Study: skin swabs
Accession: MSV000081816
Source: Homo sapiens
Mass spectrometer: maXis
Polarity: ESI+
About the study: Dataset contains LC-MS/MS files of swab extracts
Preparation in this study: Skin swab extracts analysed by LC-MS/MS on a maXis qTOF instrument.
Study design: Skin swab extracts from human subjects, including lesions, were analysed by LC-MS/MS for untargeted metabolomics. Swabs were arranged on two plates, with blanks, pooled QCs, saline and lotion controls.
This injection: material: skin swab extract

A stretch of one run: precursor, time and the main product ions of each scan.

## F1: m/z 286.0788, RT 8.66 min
80.9478;15%
82.9473;10%
204.0828;16%
217.8872;9%
225.8722;4%
226.8152;5%
227.1072;11%
228.1204;100%
228.1692;14%
229.1251;12%
284.2013;14%
284.2863;12%
284.3302;14%

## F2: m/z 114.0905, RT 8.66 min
113.0711;17%
114.0306;25%
114.0905;100%
114.1152;36%

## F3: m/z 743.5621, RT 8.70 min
117.0905;15%
127.1463;14%
175.1331;14%
193.1225;14%
194.1400;8%
233.1780;12%
259.2030;7%
261.2193;100%
262.2218;18%
263.2295;6%
309.2081;13%
319.2632;57%
320.2663;7%
359.2961;8%
377.2986;14%
435.3392;17%
494.3871;7%
743.5720;30%

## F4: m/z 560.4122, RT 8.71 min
99.0853;27%
101.1026;25%
113.0978;16%
115.1115;100%
117.0911;75%
173.1501;35%
175.1320;95%
176.1317;15%
191.1246;18%
228.1211;27%
233.1770;46%
253.9829;23%
291.2206;24%
293.2220;15%
349.2589;22%
390.3009;21%
425.3070;16%
541.3944;18%

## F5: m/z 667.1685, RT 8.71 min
175.1323;37%
207.0313;63%
223.0719;27%
225.0369;24%
307.2588;27%
308.2249;25%
314.0681;22%
341.0078;32%
355.0806;22%
359.0187;50%
429.0917;100%
430.0941;78%
514.3784;22%
549.3611;22%
582.4081;30%
644.6010;33%
649.1002;22%
665.5853;27%

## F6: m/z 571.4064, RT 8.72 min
81.0309;52%
115.1101;39%
117.0931;42%
173.1488;100%
174.1559;12%
175.1378;24%
185.1310;20%
214.1544;37%
231.1946;49%
233.1746;20%
312.2236;14%
347.2817;19%
372.2402;15%
387.2713;12%
427.2969;17%
485.3366;16%
487.3235;26%
543.3884;14%

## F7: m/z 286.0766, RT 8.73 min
89.0782;27%
209.1485;6%
221.1122;27%
226.2541;14%
228.1186;100%
229.8499;4%
245.0431;23%
284.2887;19%
286.0794;12%

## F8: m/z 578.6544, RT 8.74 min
173.1551;5%
228.1152;6%
238.9808;6%
242.1553;6%
264.1753;4%
297.3289;4%
298.3417;8%
326.3805;6%
330.2534;5%
344.7656;5%
370.2677;4%
447.2838;4%
475.8930;6%
541.0947;4%
576.3690;7%
576.6370;4%
576.8571;5%
578.6563;100%

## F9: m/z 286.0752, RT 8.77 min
99.0889;14%
201.8853;13%
222.8608;10%
228.1225;100%
229.1207;36%
243.1010;12%
243.8900;15%
248.0265;9%
263.8902;11%

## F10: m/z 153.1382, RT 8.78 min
111.0555;21%
153.1394;100%

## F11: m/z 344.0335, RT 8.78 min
85.0892;16%
228.1152;100%
229.1163;9%
269.1471;13%

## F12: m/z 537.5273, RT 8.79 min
228.1154;7%
281.2908;22%
282.2774;100%
283.2802;22%
299.3058;24%
537.5330;61%

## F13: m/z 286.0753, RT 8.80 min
80.9453;14%
228.1238;100%
228.2076;14%
239.0152;9%
243.8766;8%
257.2513;14%
284.1579;11%
284.2986;11%

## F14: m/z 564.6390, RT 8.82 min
147.0978;5%
228.1217;43%
229.1299;15%
240.2239;8%
258.9898;8%
281.2955;13%
282.2883;16%
283.2796;6%
298.3403;12%
309.3306;5%
310.2837;12%
310.3123;40%
327.3281;5%
338.1604;5%
358.8201;6%
485.3708;5%
507.3799;9%
564.6453;100%

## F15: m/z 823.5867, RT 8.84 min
254.1414;1%
261.2251;2%
273.1581;1%
329.1929;2%
387.2265;2%
487.3549;1%
522.3342;1%
551.3547;1%
561.3547;1%
723.5008;1%
736.0107;1%
737.4955;1%
819.6170;3%
820.6072;3%
820.6756;2%
821.5943;3%
821.6273;2%
823.5895;100%

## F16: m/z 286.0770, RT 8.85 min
80.9507;15%
95.0852;7%
193.1960;10%
215.8898;9%
228.1188;100%
232.8596;4%
248.2173;9%
283.9572;11%
284.2901;7%
286.0765;12%

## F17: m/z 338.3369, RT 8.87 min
111.0780;68%
114.0920;63%
121.0999;66%
142.1244;28%
149.1290;100%
154.1703;18%
172.2178;76%
228.1118;65%
237.2158;40%
251.2383;68%
265.2564;58%
266.1392;45%
284.2918;47%
296.0939;33%
299.8972;59%
321.3129;71%
322.3232;65%

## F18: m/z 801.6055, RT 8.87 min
79.0582;9%
99.0430;5%
235.1711;7%
251.1653;5%
261.2191;100%
261.2547;9%
262.2238;7%
309.2235;7%
319.2598;42%
320.2625;10%
417.3361;6%
435.3447;8%
493.3865;11%
494.3869;5%
539.3148;5%
554.4347;7%
762.1576;11%
801.6041;19%

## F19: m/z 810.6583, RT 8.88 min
104.0202;7%
131.1058;6%
145.1213;100%
146.1278;8%
217.1827;7%
289.2365;46%
290.2451;13%
316.8608;5%
361.2931;12%
433.3569;14%
505.4131;13%
506.4220;6%
577.4704;8%
793.6392;31%
794.6364;12%
795.6448;6%
809.0438;11%
810.6552;41%

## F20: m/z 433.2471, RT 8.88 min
141.1641;19%
166.9795;12%
170.0513;13%
179.0006;8%
180.9806;19%
192.0393;12%
214.9894;10%
228.1187;100%
228.9960;16%
229.1229;9%
250.0695;11%
263.0969;11%
306.1025;5%
330.9799;7%
332.1482;8%
373.1535;8%
389.2724;8%

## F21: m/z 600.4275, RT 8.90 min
81.0297;40%
101.0950;21%
115.1153;30%
117.0875;51%
173.1518;100%
174.1520;17%
175.1322;25%
185.1340;18%
214.1526;40%
228.1190;75%
231.1956;16%
243.1740;16%
346.9505;16%
349.2569;32%
371.2366;27%
427.3008;21%
429.2780;19%
485.3457;19%

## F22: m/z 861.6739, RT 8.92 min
145.1230;46%
209.0230;16%
217.1726;26%
262.2261;12%
289.2360;58%
321.1408;15%
341.1531;16%
361.2929;19%
433.3628;19%
538.3486;12%
583.4122;18%
613.4241;13%
677.9780;13%
751.4886;12%
786.5229;12%
793.6319;29%
859.6429;13%
861.6832;100%

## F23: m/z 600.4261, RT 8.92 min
81.0300;57%
115.1099;100%
117.0902;50%
124.0909;50%
125.0843;37%
173.1530;85%
174.1707;21%
175.1633;27%
185.1369;22%
214.1552;51%
228.1199;80%
229.1212;23%
231.1928;74%
272.1937;24%
289.2355;45%
347.2838;35%
430.2755;26%
433.2454;26%

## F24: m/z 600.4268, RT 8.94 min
81.0313;84%
101.0959;22%
115.1120;32%
125.1047;21%
166.9660;26%
173.1573;67%
214.1539;57%
228.1161;100%
266.2402;27%
300.0601;23%
314.2078;25%
320.8787;22%
321.2339;23%
347.2716;34%
369.2684;22%
372.9896;23%
429.2647;28%
433.2473;31%

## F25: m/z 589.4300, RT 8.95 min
97.0992;26%
115.0759;25%
117.0906;100%
173.1497;63%
175.1310;90%
176.1335;42%
177.1221;38%
228.1228;38%
231.1844;26%
233.1782;27%
272.9776;31%
291.2113;25%
339.1817;27%
350.2629;28%
420.8839;28%
468.3165;38%
550.2956;34%
587.5392;67%

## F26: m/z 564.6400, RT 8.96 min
228.1342;11%
229.1270;10%
263.2379;6%
265.0991;7%
281.2984;9%
282.2786;12%
297.1658;8%
298.3413;16%
299.3060;13%
305.1437;6%
309.3267;6%
310.3120;26%
312.3539;5%
388.2833;7%
479.3829;11%
561.3772;9%
562.5229;9%
564.6443;100%

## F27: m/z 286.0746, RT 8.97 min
80.9460;25%
111.1122;11%
228.1199;100%
229.1201;20%
230.1354;8%
284.3176;17%

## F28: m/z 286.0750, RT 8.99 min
80.9446;16%
82.9498;24%
139.9780;16%
188.1091;14%
228.1212;100%
246.1028;14%
284.2896;16%
286.0770;11%

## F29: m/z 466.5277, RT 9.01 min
205.1935;7%
228.1161;14%
229.1251;7%
262.0092;5%
283.0492;7%
291.1048;8%
298.0381;6%
350.8346;5%
358.0938;3%
407.3503;8%
423.0793;5%
462.2551;3%
464.2358;5%
466.5332;100%

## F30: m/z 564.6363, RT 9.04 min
228.1143;6%
279.1018;6%
282.2853;13%
283.2868;18%
296.3308;6%
298.3436;12%
310.3026;32%
311.3114;9%
347.2107;7%
389.2950;6%
479.3710;11%
480.3951;9%
482.4205;6%
489.1673;7%
523.9374;7%
562.5135;8%
562.6083;8%
564.6411;100%

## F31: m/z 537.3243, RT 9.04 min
80.9495;20%
228.1208;6%
240.8393;6%
253.0373;8%
282.2760;100%
283.2837;11%
299.3087;10%
319.7979;14%
333.1602;5%
368.9365;6%
453.7924;9%
471.7827;6%
479.3763;13%
480.3786;6%
488.7882;5%
489.7993;7%
512.8171;6%
537.3171;16%

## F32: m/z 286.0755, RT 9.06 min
109.1001;8%
158.9588;12%
201.0570;7%
228.1198;100%
229.1269;7%
230.0842;4%
230.1232;11%
231.7812;8%
270.0775;8%
279.9113;7%

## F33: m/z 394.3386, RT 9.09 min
188.1470;24%
189.0489;24%
225.8863;25%
226.1088;26%
228.0901;22%
228.1193;100%
228.1605;21%
229.1236;20%
243.1047;21%
251.1641;23%
315.1580;26%
322.2440;33%
377.3369;22%

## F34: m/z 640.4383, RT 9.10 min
87.0441;1%
124.0795;2%
173.1509;7%
214.1549;2%
214.1851;1%
228.1135;1%
233.1742;1%
272.1925;1%
308.2529;1%
330.7450;1%
339.2925;1%
369.2484;2%
371.2471;1%
419.0055;1%
637.9684;4%
638.4770;6%
638.6096;2%
640.4426;100%

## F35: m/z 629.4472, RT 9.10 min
81.0302;32%
101.0966;20%
115.0713;23%
115.1119;56%
117.0898;54%
173.1529;100%
214.1495;39%
228.1188;45%
231.1929;45%
243.1731;53%
272.2039;34%
301.2126;25%
330.2379;28%
347.2753;28%
371.2447;47%
503.3690;29%
627.4781;27%
627.5887;26%

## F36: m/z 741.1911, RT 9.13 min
167.0572;26%
239.0622;18%
259.9372;19%
265.0128;19%
281.0516;52%
299.0607;100%
300.0536;27%
326.9622;32%
328.9605;19%
341.0188;31%
355.0793;57%
356.0617;20%
415.0290;28%
429.0836;81%
430.0789;21%
503.1015;87%
504.1135;24%
505.1052;40%

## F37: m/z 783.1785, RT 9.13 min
184.0182;11%
228.1252;36%
264.1723;17%
266.0176;10%
357.0692;15%
359.0131;11%
372.1061;11%
432.1033;11%
433.9268;15%
505.1095;11%
506.1109;12%
506.3504;12%
640.9345;26%
666.4872;13%
698.4518;13%
739.8619;14%
745.2205;19%
781.1922;100%

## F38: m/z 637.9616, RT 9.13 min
101.0943;42%
113.0987;36%
115.1094;87%
151.0939;41%
173.1169;49%
173.1498;99%
175.1310;36%
214.1618;48%
215.1490;52%
216.0893;35%
231.1923;52%
255.2350;37%
292.0903;54%
301.7196;46%
309.3237;36%
333.0914;47%
634.7599;57%
637.9600;100%

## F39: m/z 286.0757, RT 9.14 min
80.9460;5%
82.9439;5%
111.1158;6%
215.8869;5%
228.1200;100%
229.1209;11%
259.0576;7%
261.8972;8%
270.1541;8%

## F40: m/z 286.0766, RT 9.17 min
141.1557;6%
217.8792;4%
228.1184;100%
229.1210;10%
230.1129;6%
243.8828;8%
259.1149;4%
262.8924;6%
263.8886;4%
268.3186;7%
284.2928;7%

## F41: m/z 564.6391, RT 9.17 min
139.0827;10%
190.0173;9%
228.1176;41%
282.2797;26%
299.3037;12%
299.3495;10%
310.3015;10%
311.3177;9%
313.0669;10%
320.0166;9%
337.2389;11%
357.2052;16%
431.2449;9%
436.1711;9%
479.4091;10%
562.5674;9%
562.6329;20%
564.6431;100%

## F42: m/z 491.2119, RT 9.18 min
98.9860;29%
135.1214;26%
169.1200;31%
174.0144;35%
228.0800;33%
228.1167;58%
228.1290;64%
229.1157;37%
244.8110;28%
267.2337;32%
286.0713;100%
286.1468;30%
288.0804;32%
298.3632;35%
318.7915;29%
324.0011;34%
361.7868;26%
367.2570;30%

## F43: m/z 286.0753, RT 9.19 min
80.9460;8%
82.9465;8%
179.1059;9%
216.1693;7%
228.1202;100%
229.1234;14%
240.1329;9%
243.1310;7%
284.3247;6%

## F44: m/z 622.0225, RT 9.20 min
117.0955;10%
146.0759;10%
157.1237;9%
206.1339;6%
228.1155;7%
228.9149;9%
284.0510;6%
341.2657;6%
356.9484;6%
411.9887;5%
450.4437;8%
455.1971;8%
455.9911;7%
457.9776;6%
494.9667;11%
540.0057;15%
579.5356;7%
622.0297;100%

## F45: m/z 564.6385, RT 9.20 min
90.0934;6%
228.1187;32%
229.1372;6%
233.2681;6%
281.2924;6%
282.2750;10%
283.2801;7%
299.3067;8%
299.3447;6%
310.3088;9%
327.3267;9%
358.0615;6%
387.2303;7%
389.1895;5%
391.0179;9%
428.2916;5%
479.2621;9%
564.6419;100%

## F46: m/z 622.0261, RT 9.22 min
206.1409;9%
228.1186;13%
229.9176;6%
249.1611;7%
269.9355;6%
289.1161;7%
289.9449;8%
311.9473;13%
371.2121;6%
393.9659;8%
430.9900;7%
455.9879;7%
475.9888;10%
477.9983;8%
540.0065;7%
619.4067;6%
620.5247;8%
622.0270;100%

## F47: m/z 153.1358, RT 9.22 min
124.0857;23%
150.9579;27%
153.1365;100%

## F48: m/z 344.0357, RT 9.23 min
124.0523;26%
140.0692;32%
163.0712;20%
228.1187;100%
228.2440;5%
229.1185;24%
240.2297;19%
281.0445;20%
304.0787;18%

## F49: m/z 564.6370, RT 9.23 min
146.9064;5%
147.0963;8%
182.8992;7%
215.0629;8%
228.1184;21%
229.1236;7%
281.2971;4%
282.2778;13%
299.3203;7%
310.3094;45%
313.3239;5%
321.0820;7%
393.2998;7%
400.1994;5%
429.2894;7%
463.9624;6%
562.5860;5%
564.6435;100%

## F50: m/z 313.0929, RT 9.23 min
141.1669;25%
189.0515;32%
225.0768;28%
228.1206;100%
239.2411;23%
253.0970;25%
253.1328;13%
273.8783;24%
311.3130;12%

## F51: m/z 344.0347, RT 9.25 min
80.9474;4%
209.1204;14%
228.1187;100%
268.2028;19%
269.1383;21%
292.9145;12%
322.8997;18%
342.1690;24%
342.2852;23%

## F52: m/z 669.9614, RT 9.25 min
81.0308;3%
101.1001;4%
125.0667;3%
145.1048;4%
174.1516;3%
228.1137;7%
229.1229;3%
320.2380;3%
371.1126;3%
371.2316;4%
417.2947;4%
430.0934;3%
467.1862;3%
468.1942;3%
503.3416;4%
667.3696;4%
667.9870;4%
669.9686;100%

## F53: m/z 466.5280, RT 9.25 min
107.9694;9%
164.0426;8%
196.9772;9%
206.1033;6%
219.1711;10%
225.0069;8%
228.1192;24%
255.0432;9%
261.9338;7%
263.0921;8%
273.1244;5%
329.1780;6%
332.0382;7%
363.2600;8%
385.0493;5%
420.0165;8%
425.0241;7%
466.5296;100%

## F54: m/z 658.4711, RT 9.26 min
115.1132;29%
117.0908;37%
173.1532;100%
175.1335;26%
228.1185;59%
231.1976;70%
233.1696;23%
243.1783;25%
286.0790;33%
347.2770;25%
349.2585;22%
369.2610;25%
427.3247;25%
429.2789;34%
430.2763;23%
445.3141;26%
620.4104;26%
656.6060;22%

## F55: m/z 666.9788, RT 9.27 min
115.1097;37%
117.1182;25%
173.1532;77%
214.1576;25%
228.1216;29%
272.6973;16%
284.9913;18%
289.2327;22%
325.7707;15%
331.7362;19%
369.2551;24%
480.9535;17%
485.3318;16%
485.3649;20%
545.4003;16%
547.3810;19%
664.5183;18%
666.9878;100%

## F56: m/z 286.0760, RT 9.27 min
80.9503;9%
215.8903;7%
228.1177;100%
229.1212;18%
243.8862;7%
284.2886;9%
284.3163;17%
286.0735;5%

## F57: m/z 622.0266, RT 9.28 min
165.9425;69%
227.9178;60%
228.1135;100%
241.2178;50%
249.8905;64%
270.9854;63%
310.0464;81%
359.0971;52%
369.9121;50%
379.9708;49%
383.0235;84%
415.2617;65%
430.1471;54%
501.3395;49%
511.1456;53%
558.0173;48%
563.4752;47%
579.5468;50%

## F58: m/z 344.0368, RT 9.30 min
196.0736;10%
215.8707;23%
228.1187;100%
229.1261;5%
241.1653;11%
261.8690;12%
283.1731;11%
302.9607;7%

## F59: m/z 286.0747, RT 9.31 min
80.9463;11%
130.0606;12%
151.0840;5%
228.1223;100%
229.1237;15%
230.1222;13%
233.8636;4%
261.8923;9%

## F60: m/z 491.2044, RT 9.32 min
151.1472;20%
228.1175;100%
229.1258;16%
267.2692;16%
272.8129;17%
277.0310;17%
278.0483;14%
282.0693;14%
286.0734;60%
288.0850;23%
289.0809;25%
293.1327;18%
295.0434;24%
357.9882;21%
402.1716;13%
472.2981;16%
473.0367;12%
489.0820;15%
